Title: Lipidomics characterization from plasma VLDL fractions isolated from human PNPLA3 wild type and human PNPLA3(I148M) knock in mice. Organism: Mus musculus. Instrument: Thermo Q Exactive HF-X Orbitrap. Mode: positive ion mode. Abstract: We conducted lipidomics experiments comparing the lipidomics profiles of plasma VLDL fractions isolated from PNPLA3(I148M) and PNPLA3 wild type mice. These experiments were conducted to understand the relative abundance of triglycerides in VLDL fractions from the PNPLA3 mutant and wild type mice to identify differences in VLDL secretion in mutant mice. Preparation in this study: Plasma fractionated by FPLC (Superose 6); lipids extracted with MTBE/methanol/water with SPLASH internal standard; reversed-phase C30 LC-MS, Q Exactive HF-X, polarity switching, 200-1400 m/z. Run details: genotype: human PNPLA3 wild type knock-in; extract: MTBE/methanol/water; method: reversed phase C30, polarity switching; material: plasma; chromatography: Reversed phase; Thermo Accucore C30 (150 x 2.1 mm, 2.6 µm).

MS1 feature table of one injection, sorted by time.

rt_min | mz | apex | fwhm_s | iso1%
12.40 | 315.1774 | 3.3e5 | 23 | -
12.40 | 786.5256 | 3.2e5 | 4 | -
12.40 | 236.1868 | 3.2e5 | 32 | -
12.40 | 437.3606 | 3.0e5 | 9 | -
12.40 | 763.5361 | 3.0e5 | 6 | -
12.40 | 304.2493 | 2.7e5 | 31 | -
12.40 | 577.5675 | 2.6e5 | 7 | -
12.40 | 224.1758 | 2.6e5 | 11 | -
12.40 | 323.1450 | 2.6e5 | 11 | -
12.40 | 294.1550 | 2.4e5 | 7 | -
12.40 | 299.2581 | 2.0e5 | 6 | -
12.40 | 210.1794 | 1.9e5 | 9 | -
12.40 | 280.0966 | 1.6e5 | 5 | -
12.41 | 741.5545 | 5.8e5 | 5 | -
12.41 | 281.1219 | 4.5e5 | 14 | -
12.41 | 275.1231 | 3.7e5 | 16 | -
12.41 | 722.5892 | 2.8e5 | 17 | -
12.41 | 224.8334 | 2.8e5 | 4 | -
12.41 | 310.2350 | 2.3e5 | 12 | -
12.41 | 240.1453 | 2.2e5 | 11 | -
12.41 | 546.4888 | 2.0e5 | 6 | -
12.41 | 235.1551 | 1.9e5 | 17 | -
12.43 | 395.3511 | 4.5e5 | 17 | -
12.43 | 346.3331 | 4.2e5 | 8 | -
12.43 | 279.2178 | 4.1e5 | 18 | -
12.43 | 299.1825 | 3.9e5 | 259 | -
12.43 | 253.1407 | 3.7e5 | 37 | -
12.43 | 223.1175 | 2.3e5 | 16 | -
12.43 | 337.1599 | 2.2e5 | 9 | -
12.43 | 430.3638 | 2.2e5 | 7 | -
12.43 | 235.1301 | 2.0e5 | 5 | -
12.43 | 550.5390 | 1.8e5 | 10 | -
12.43 | 244.1403 | 1.8e5 | 23 | -
12.43 | 341.2661 | 1.6e5 | 11 | -
12.44 | 204.0979 | 6.9e5 | 17 | -
12.44 | 774.2530 | 6.5e5 | 6 | -
12.44 | 250.1776 | 5.2e5 | 11 | -
12.44 | 206.1034 | 4.7e5 | 18 | -
12.44 | 776.2537 | 4.0e5 | 5 | -
12.44 | 786.6848 | 3.4e5 | 19 | -
12.44 | 754.5363 | 3.2e5 | 11 | -
12.44 | 208.0393 | 2.9e5 | 9 | -
12.44 | 229.1546 | 2.7e5 | 18 | -
12.44 | 230.2478 | 2.6e5 | 18 | -
12.44 | 567.4918 | 2.2e5 | 7 | -
12.44 | 663.6402 | 1.8e5 | 14 | -
12.44 | 309.2029 | 1.7e5 | 8 | -
12.44 | 734.5111 | 1.7e5 | 4 | -
12.44 | 546.2855 | 1.7e5 | 9 | -
12.44 | 513.4194 | 1.6e5 | 6 | -
12.44 | 228.1455 | 1.4e5 | 6 | -
12.46 | 209.1011 | 6.0e5 | 15 | -
12.46 | 223.1552 | 5.9e5 | 31 | -
12.46 | 365.1358 | 4.9e5 | 21 | -
12.46 | 279.2541 | 4.5e5 | 36 | -
12.46 | 205.1296 | 4.0e5 | 8 | -
12.46 | 331.1125 | 3.5e5 | 15 | -
12.46 | 680.5780 | 3.2e5 | 18 | -
12.46 | 615.4874 | 3.0e5 | 29 | -
12.46 | 725.6883 | 2.9e5 | 18 | -
12.46 | 374.3028 | 2.8e5 | 16 | -
12.46 | 277.1405 | 2.6e5 | 19 | -
12.46 | 295.1877 | 2.6e5 | 17 | -
12.46 | 207.1602 | 2.6e5 | 24 | -
12.46 | 253.2022 | 2.2e5 | 7 | -
12.46 | 257.1606 | 2.1e5 | 11 | -
12.46 | 302.3050 | 1.9e5 | 6 | -
12.46 | 267.2178 | 1.9e5 | 8 | -
12.46 | 288.9217 | 1.8e5 | 5 | -
12.46 | 353.1934 | 1.4e5 | 6 | -
12.46 | 258.1560 | 1.4e5 | 7 | -
12.47 | 522.5080 | 2.7e5 | 29 | -
12.47 | 716.5532 | 1.7e5 | 7 | -
12.47 | 313.1981 | 1.7e5 | 7 | -
12.47 | 245.1721 | 1.6e5 | 6 | -
12.47 | 425.3666 | 1.4e5 | 5 | -
12.49 | 721.5859 | 5.0e5 | 20 | -
12.49 | 623.5040 | 2.0e5 | 5 | -
12.49 | 215.0790 | 1.8e5 | 9 | -
12.49 | 221.1758 | 1.8e5 | 5 | -
12.49 | 213.0867 | 1.6e5 | 6 | -
12.49 | 415.3030 | 1.6e5 | 6 | -
12.49 | 363.3105 | 1.5e5 | 4 | -
12.49 | 265.1658 | 1.5e5 | 3 | -
12.50 | 786.5039 | 5.1e5 | 7 | -
12.50 | 233.0785 | 3.1e5 | 19 | -
12.50 | 751.6334 | 1.9e5 | 6 | -
12.50 | 272.1549 | 1.9e5 | 5 | -
12.51 | 293.2334 | 3.1e5 | 30 | -
12.51 | 257.1243 | 2.5e5 | 23 | -
12.51 | 306.2718 | 2.2e5 | 10 | -
12.51 | 252.1448 | 1.9e5 | 20 | -
12.51 | 343.1538 | 1.7e5 | 6 | -
12.53 | 785.6877 | 2.7e5 | 11 | -
12.53 | 393.3199 | 2.2e5 | 10 | -
12.53 | 839.7926 | 2.1e5 | 5 | -
12.53 | 791.6892 | 2.1e5 | 6 | -
12.53 | 432.2801 | 1.7e5 | 6 | -
12.55 | 858.5999 | 7.6e5 | 11 | 60
12.55 | 497.4244 | 1.8e5 | 4 | -
12.55 | 327.2018 | 1.7e5 | 10 | -
12.56 | 430.3800 | 3.5e5 | 7 | -
12.56 | 557.4454 | 1.5e5 | 8 | -
12.57 | 388.2541 | 2.1e5 | 21 | -
12.59 | 820.5237 | 7.8e5 | 8 | 45
12.59 | 801.5434 | 7.7e5 | 5 | 96
12.59 | 411.2633 | 4.5e5 | 7 | -
12.59 | 782.1787 | 4.1e5 | 10 | -
12.59 | 782.9858 | 3.9e5 | 9 | 61
12.59 | 468.7912 | 3.2e5 | 10 | -
12.59 | 920.6089 | 3.0e5 | 10 | -
12.60 | 1184.3412 | 3.6e5 | 8 | 141
12.60 | 940.5281 | 3.5e5 | 11 | 65
12.60 | 866.5217 | 3.4e5 | 12 | 73
12.60 | 1195.3318 | 2.6e5 | 7 | 184
12.60 | 279.1571 | 1.5e5 | 11 | -
12.62 | 826.6077 | 7.0e5 | 9 | 54
12.62 | 872.5389 | 5.6e5 | 10 | 68
12.62 | 817.5576 | 3.7e5 | 8 | -
12.62 | 455.3774 | 1.8e5 | 16 | -
12.63 | 410.7618 | 7.5e5 | 12 | -
12.63 | 700.5724 | 5.2e5 | 8 | 54
12.63 | 331.1721 | 4.5e5 | 4 | -
12.63 | 802.5471 | 3.9e5 | 18 | -
12.63 | 700.6060 | 3.1e5 | 26 | -
12.63 | 659.5126 | 2.2e5 | 5 | -
12.65 | 814.7148 | 2.4e5 | 7 | -
12.65 | 359.1671 | 2.0e5 | 17 | -
12.65 | 269.1721 | 2.0e5 | 6 | -
12.65 | 253.2021 | 2.0e5 | 10 | -
12.66 | 783.5053 | 6.2e5 | 4 | -
12.66 | 505.5092 | 2.9e5 | 7 | -
12.66 | 232.1121 | 2.1e5 | 19 | -
12.66 | 202.3981 | 2.0e5 | 9 | -
12.66 | 399.3082 | 2.0e5 | 9 | -
12.66 | 381.1494 | 1.8e5 | 7 | -
12.68 | 202.1420 | 5.3e5 | 11 | -
12.68 | 202.1477 | 3.5e5 | 11 | -
12.68 | 807.0682 | 3.2e5 | 10 | -
12.68 | 285.1307 | 3.1e5 | 7 | -
12.68 | 202.3927 | 3.0e5 | 9 | -
12.68 | 818.0607 | 2.8e5 | 6 | -
12.68 | 354.3367 | 2.6e5 | 6 | -
12.68 | 243.1451 | 2.5e5 | 36 | -
12.68 | 437.3604 | 2.4e5 | 5 | -
12.68 | 223.1917 | 2.4e5 | 9 | -
12.68 | 393.3205 | 1.7e5 | 10 | -
12.69 | 739.5726 | 4.9e5 | 9 | -
12.69 | 204.0979 | 4.7e5 | 10 | -
12.69 | 680.5778 | 3.1e5 | 7 | -
12.69 | 256.1755 | 3.0e5 | 31 | -
12.69 | 722.5901 | 2.8e5 | 6 | -
12.69 | 268.1097 | 2.7e5 | 9 | -
12.69 | 668.6189 | 2.7e5 | 7 | -
12.69 | 374.3029 | 2.3e5 | 9 | -
12.69 | 255.0855 | 2.1e5 | 7 | -
12.69 | 257.1603 | 1.8e5 | 6 | -
12.71 | 217.1046 | 5.4e5 | 8 | -
12.71 | 336.3105 | 2.5e5 | 11 | -
12.71 | 786.6852 | 2.5e5 | 4 | -
12.71 | 207.1603 | 2.2e5 | 9 | -
12.71 | 350.2664 | 2.0e5 | 4 | -
12.71 | 760.6740 | 2.0e5 | 4 | -
12.71 | 310.2350 | 1.9e5 | 5 | -
12.71 | 705.6389 | 1.8e5 | 5 | -
12.71 | 652.5697 | 1.8e5 | 5 | -
12.71 | 751.6333 | 1.5e5 | 4 | -
12.71 | 341.2664 | 1.4e5 | 4 | -
12.72 | 215.1256 | 2.6e5 | 7 | -
12.72 | 295.1874 | 1.8e5 | 9 | -
12.72 | 339.1771 | 1.5e5 | 7 | -
12.74 | 275.1231 | 2.6e5 | 4 | -
12.74 | 770.6907 | 2.4e5 | 7 | -
12.74 | 212.1492 | 2.0e5 | 8 | -
12.74 | 315.1224 | 1.6e5 | 4 | -
12.75 | 271.2265 | 2.2e5 | 5 | -
12.75 | 226.9514 | 1.8e5 | 5 | -
12.75 | 315.1774 | 1.8e5 | 7 | -
12.76 | 651.5665 | 3.9e5 | 18 | -
12.76 | 792.5526 | 3.3e5 | 4 | -
12.76 | 303.1796 | 3.2e5 | 71 | -
12.76 | 277.1279 | 2.6e5 | 24 | -
12.76 | 248.1355 | 1.9e5 | 6 | -
12.78 | 778.5464 | 6.5e5 | 10 | -
12.78 | 782.0602 | 5.9e5 | 10 | -
12.79 | 1160.8406 | 6.8e5 | 8 | -
12.81 | 1156.3232 | 5.1e5 | 6 | 124
12.81 | 703.6579 | 2.9e5 | 10 | -
12.82 | 1148.3416 | 7.9e5 | 10 | 188
12.82 | 944.6804 | 3.2e5 | 10 | -
12.82 | 301.4903 | 2.2e5 | 7 | -
12.84 | 758.9456 | 7.7e5 | 9 | -
12.84 | 811.5351 | 3.3e5 | 6 | 155
12.84 | 757.8052 | 3.3e5 | 9 | -
12.85 | 848.5393 | 7.9e5 | 12 | 63
12.85 | 758.1831 | 7.5e5 | 11 | -
12.85 | 758.4176 | 6.5e5 | 11 | 100
12.85 | 842.5228 | 5.4e5 | 11 | 59
12.85 | 224.8323 | 5.4e5 | 13 | -
12.85 | 896.6091 | 4.3e5 | 10 | -
12.88 | 916.5284 | 4.1e5 | 13 | -
12.88 | 466.4048 | 3.2e5 | 33 | -
12.90 | 666.4640 | 2.5e5 | 14 | -
12.91 | 783.0683 | 4.5e5 | 10 | -
12.91 | 243.1564 | 2.2e5 | 15 | -
12.91 | 759.3311 | 1.9e5 | 5 | -
12.92 | 745.6945 | 3.0e5 | 9 | -
12.92 | 794.5661 | 2.7e5 | 8 | -
12.92 | 737.5095 | 2.0e5 | 17 | -
12.92 | 363.3104 | 1.7e5 | 14 | -
12.94 | 775.6960 | 2.3e5 | 10 | -
12.95 | 730.6649 | 4.1e5 | 11 | -
12.95 | 791.6903 | 2.3e5 | 9 | -
12.95 | 248.1352 | 2.3e5 | 19 | -
12.95 | 453.3255 | 1.9e5 | 15 | -
12.97 | 765.5368 | 2.3e5 | 12 | -
12.97 | 231.1590 | 1.6e5 | 5 | -
12.98 | 277.1406 | 2.1e5 | 14 | -
12.98 | 235.1551 | 1.8e5 | 13 | -
13.00 | 733.5076 | 5.5e5 | 12 | 63
13.00 | 743.6773 | 3.8e5 | 10 | -
13.00 | 722.5294 | 3.3e5 | 14 | -
13.00 | 680.5771 | 2.6e5 | 15 | -
13.00 | 275.1232 | 2.2e5 | 13 | -
13.00 | 350.2981 | 1.8e5 | 12 | -
13.00 | 689.6437 | 1.8e5 | 11 | -
13.00 | 700.6408 | 1.7e5 | 13 | -
13.00 | 269.1607 | 1.7e5 | 12 | -
13.01 | 721.5872 | 6.2e5 | 14 | -
13.01 | 721.5081 | 5.6e5 | 12 | 36
13.01 | 776.5475 | 5.0e5 | 12 | -
13.01 | 701.4105 | 4.2e5 | 9 | 44
13.01 | 739.5726 | 4.1e5 | 15 | 48
13.01 | 736.5072 | 3.8e5 | 17 | -
13.01 | 628.4995 | 2.8e5 | 20 | -
13.01 | 241.1659 | 2.6e5 | 16 | -
13.01 | 293.2333 | 2.5e5 | 17 | -
13.01 | 277.1281 | 2.1e5 | 17 | -
13.01 | 212.1587 | 2.0e5 | 13 | -
13.01 | 683.4911 | 2.0e5 | 8 | -
13.01 | 227.1867 | 2.0e5 | 12 | -
13.01 | 341.2664 | 1.9e5 | 12 | -
13.01 | 289.1621 | 1.8e5 | 12 | -
13.01 | 219.1451 | 1.8e5 | 11 | -
13.01 | 244.1404 | 1.6e5 | 12 | -
13.01 | 279.1815 | 1.6e5 | 12 | -
13.01 | 254.1610 | 1.4e5 | 11 | -
13.01 | 421.3517 | 1.4e5 | 13 | -
13.03 | 792.5447 | 3.7e5 | 8 | -
13.03 | 725.5215 | 3.0e5 | 14 | -
13.03 | 819.5554 | 2.9e5 | 9 | -
13.03 | 725.6887 | 2.5e5 | 19 | -
13.03 | 374.3028 | 2.3e5 | 14 | -
13.03 | 253.2022 | 2.3e5 | 17 | -
13.03 | 230.2479 | 2.3e5 | 14 | -
13.03 | 443.3345 | 2.3e5 | 17 | -
13.03 | 267.2179 | 2.1e5 | 14 | -
13.03 | 267.1568 | 1.6e5 | 11 | -
13.03 | 224.1758 | 1.5e5 | 14 | -
13.03 | 202.1381 | 1.4e5 | 8 | -
13.04 | 274.2739 | 6.4e5 | 18 | -
13.04 | 744.6756 | 2.6e5 | 11 | -
13.04 | 253.1408 | 2.5e5 | 10 | -
13.04 | 833.5747 | 2.5e5 | 7 | -
13.04 | 721.6217 | 2.0e5 | 12 | 71
13.04 | 359.1674 | 1.9e5 | 18 | -
13.04 | 229.1659 | 1.8e5 | 12 | -
13.04 | 659.6044 | 1.7e5 | 11 | -
13.04 | 287.1466 | 1.7e5 | 10 | -
13.04 | 302.3052 | 1.5e5 | 11 | -
13.04 | 203.1504 | 1.4e5 | 10 | -
13.06 | 211.1171 | 5.9e5 | 16 | -
13.06 | 267.1815 | 2.6e5 | 21 | -
13.06 | 816.5917 | 1.9e5 | 11 | -
13.06 | 297.2034 | 1.5e5 | 8 | -
13.06 | 283.1874 | 1.4e5 | 11 | -
13.06 | 248.1243 | 1.4e5 | 6 | -
13.07 | 261.1317 | 1.8e5 | 15 | -
13.07 | 224.8285 | 1.5e5 | 8 | -
13.09 | 217.1047 | 6.9e5 | 15 | -
13.09 | 285.1307 | 3.8e5 | 12 | -
13.09 | 251.1500 | 2.6e5 | 18 | -
13.09 | 226.9515 | 1.9e5 | 12 | -
13.09 | 272.1549 | 1.4e5 | 13 | -
13.10 | 205.1295 | 3.6e5 | 18 | -
13.10 | 215.1255 | 3.0e5 | 13 | -
13.10 | 376.3186 | 2.4e5 | 15 | -
13.10 | 255.1815 | 2.2e5 | 13 | -
13.10 | 213.1098 | 2.0e5 | 14 | -
13.10 | 344.1760 | 2.0e5 | 11 | -
13.10 | 328.2539 | 1.8e5 | 12 | -
13.10 | 240.1453 | 1.7e5 | 10 | -
13.10 | 288.9218 | 1.5e5 | 12 | -
13.12 | 337.1044 | 7.1e5 | 15 | 23
13.12 | 365.1358 | 5.1e5 | 16 | -
13.12 | 355.2816 | 3.4e5 | 17 | -
13.12 | 207.1240 | 3.3e5 | 16 | -
13.12 | 722.5903 | 3.0e5 | 18 | -
13.12 | 276.1190 | 2.2e5 | 17 | -
13.12 | 231.0934 | 2.2e5 | 16 | -
13.12 | 295.1877 | 2.1e5 | 16 | -
13.12 | 235.1302 | 2.0e5 | 19 | -
13.12 | 263.1250 | 1.9e5 | 17 | -
13.12 | 269.1721 | 1.8e5 | 13 | -
13.12 | 311.1826 | 1.6e5 | 13 | -
13.12 | 425.3664 | 1.6e5 | 12 | -
13.12 | 327.1777 | 1.5e5 | 12 | -
13.12 | 245.1720 | 1.5e5 | 11 | -
13.12 | 351.3300 | 1.5e5 | 12 | -
13.12 | 262.1130 | 1.5e5 | 13 | -
13.12 | 268.1023 | 1.4e5 | 7 | -
13.13 | 717.5893 | 3.4e5 | 10 | 40
13.13 | 846.6011 | 2.3e5 | 12 | -
13.13 | 814.7164 | 2.3e5 | 13 | -
13.13 | 670.1881 | 2.2e5 | 5 | -
13.13 | 549.5362 | 2.1e5 | 14 | -
13.13 | 726.6923 | 1.8e5 | 12 | -
13.13 | 223.1180 | 1.7e5 | 14 | -
13.13 | 244.1656 | 1.7e5 | 13 | -
13.13 | 290.2338 | 1.6e5 | 10 | -
13.13 | 671.1898 | 1.6e5 | 5 | -
13.13 | 241.1293 | 1.6e5 | 14 | -
13.13 | 276.1068 | 1.6e5 | 14 | -
13.13 | 313.1983 | 1.6e5 | 12 | -
13.13 | 221.1760 | 1.6e5 | 13 | -
13.13 | 337.2343 | 1.4e5 | 12 | -
13.15 | 760.6710 | 3.0e5 | 13 | -
13.15 | 223.1917 | 2.5e5 | 16 | -
13.15 | 667.6626 | 2.4e5 | 27 | -
13.15 | 310.2352 | 2.2e5 | 13 | -
13.15 | 392.3136 | 2.0e5 | 12 | -
13.15 | 323.1454 | 1.9e5 | 13 | -
13.15 | 211.1806 | 1.9e5 | 12 | -
13.15 | 271.2266 | 1.9e5 | 15 | -
13.15 | 232.1545 | 1.6e5 | 14 | -
13.15 | 268.1763 | 1.4e5 | 16 | -
13.16 | 720.5544 | 5.6e5 | 11 | -
13.16 | 615.4875 | 4.0e5 | 12 | -
13.16 | 406.3294 | 2.4e5 | 17 | -
13.16 | 350.2663 | 2.4e5 | 12 | -
13.16 | 294.1549 | 2.1e5 | 14 | -
13.16 | 517.2568 | 1.9e5 | 13 | -
13.16 | 215.0791 | 1.8e5 | 13 | -
13.18 | 776.0979 | 5.9e5 | 8 | -
13.18 | 665.6000 | 2.1e5 | 19 | -
13.18 | 297.1219 | 1.6e5 | 17 | -
13.19 | 214.0499 | 1.6e5 | 9 | -
13.19 | 282.1173 | 1.4e5 | 15 | -
13.21 | 224.8303 | 4.3e5 | 12 | -
13.21 | 891.6537 | 3.4e5 | 8 | -
13.21 | 454.3135 | 2.4e5 | 12 | -
13.21 | 265.0035 | 1.5e5 | 42 | -
13.22 | 797.6506 | 6.3e5 | 10 | 41
13.22 | 773.0889 | 5.0e5 | 8 | -
13.22 | 753.9913 | 4.3e5 | 7 | -
13.22 | 281.1220 | 2.1e5 | 18 | -
13.23 | 774.5905 | 7.7e5 | 11 | -
13.23 | 742.5399 | 6.7e5 | 9 | 47
13.23 | 791.5723 | 6.7e5 | 10 | -
13.23 | 751.5994 | 6.5e5 | 12 | -
13.23 | 396.2837 | 3.0e5 | 10 | -
13.23 | 395.3518 | 2.7e5 | 35 | -
13.23 | 416.7967 | 2.2e5 | 7 | -
13.23 | 226.1435 | 1.7e5 | 8 | -
13.23 | 270.2426 | 1.7e5 | 20 | -
13.23 | 339.3451 | 1.5e5 | 9 | -
13.25 | 843.5835 | 5.6e5 | 10 | 46
13.25 | 931.5292 | 3.2e5 | 5 | -
13.25 | 911.5697 | 3.1e5 | 10 | -
13.25 | 859.7605 | 3.0e5 | 18 | -
13.25 | 354.3365 | 2.8e5 | 26 | -
13.26 | 753.4642 | 3.0e5 | 10 | -
13.28 | 780.0885 | 4.1e5 | 8 | 61
13.28 | 753.7872 | 3.6e5 | 10 | -
13.29 | 761.6875 | 3.3e5 | 14 | -
13.29 | 830.5663 | 2.5e5 | 10 | -
13.29 | 517.2566 | 2.2e5 | 21 | -
13.29 | 384.3473 | 1.8e5 | 53 | -
13.29 | 337.1604 | 1.8e5 | 6 | -
13.29 | 255.1450 | 1.5e5 | 27 | -
13.31 | 279.1573 | 1.6e5 | 53 | -
13.31 | 717.6154 | 1.6e5 | 20 | -
13.32 | 746.6607 | 6.8e5 | 11 | 28
13.32 | 713.6561 | 3.2e5 | 11 | 38
13.32 | 353.1546 | 3.1e5 | 21 | -
13.32 | 343.1539 | 2.1e5 | 70 | -
13.32 | 726.6120 | 1.9e5 | 19 | -
13.32 | 679.6356 | 1.8e5 | 32 | -
13.32 | 244.1405 | 1.5e5 | 11 | -
13.32 | 297.1670 | 1.5e5 | 60 | -
13.32 | 838.5969 | 1.5e5 | 6 | -
13.34 | 786.6812 | 3.3e5 | 16 | -
13.34 | 522.5080 | 2.4e5 | 64 | -
13.34 | 223.0699 | 2.3e5 | 13 | -
13.34 | 339.3452 | 1.8e5 | 60 | -
13.34 | 252.1447 | 1.7e5 | 79 | -
13.34 | 798.7216 | 1.7e5 | 5 | -
13.34 | 437.3606 | 1.6e5 | 29 | -
13.34 | 801.4955 | 1.5e5 | 19 | -
13.34 | 224.1502 | 1.4e5 | 11 | -
